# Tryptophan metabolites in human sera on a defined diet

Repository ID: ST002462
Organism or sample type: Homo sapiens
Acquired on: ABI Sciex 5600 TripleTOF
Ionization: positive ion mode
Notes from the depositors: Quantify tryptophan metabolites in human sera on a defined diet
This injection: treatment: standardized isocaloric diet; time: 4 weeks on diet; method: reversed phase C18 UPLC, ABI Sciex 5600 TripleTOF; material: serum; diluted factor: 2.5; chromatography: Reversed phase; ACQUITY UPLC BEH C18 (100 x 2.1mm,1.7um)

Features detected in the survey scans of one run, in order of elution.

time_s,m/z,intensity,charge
904,463.401,4.7e2,-
904,453.377,4.6e2,-
904,443.297,1.6e2,-
904,237.138,1.0e2,-
904,253.210,9.5e1,-
904,150.042,8.7e1,-
906,341.347,8.8e2,-
906,487.403,6.1e2,-
906,439.328,4.6e2,-
906,359.360,3.7e2,-
906,151.127,3.6e2,-
906,399.323,3.5e2,-
906,497.459,2.7e2,-
906,433.350,2.7e2,-
906,395.383,1.9e2,-
906,403.341,1.7e2,-
906,474.363,1.6e2,-
906,269.281,1.4e2,-
906,207.197,1.4e2,-
906,301.112,1.2e2,-
909,496.441,6.2e2,-
909,451.364,5.1e2,-
909,280.294,4.8e2,-
909,491.363,4.5e2,-
909,297.277,4.4e2,-
909,195.123,4.3e2,-
909,431.371,2.7e2,-
909,421.295,2.6e2,-
909,427.299,2.5e2,-
909,279.128,1.9e2,-
909,235.196,1.8e2,-
909,433.383,1.6e2,-
909,303.271,1.4e2,-
911,180.119,1.1e3,-
911,408.297,6.6e2,-
911,460.364,6.6e2,2
911,317.247,6.0e2,-
911,331.264,5.6e2,-
911,300.266,5.0e2,-
911,349.228,3.0e2,-
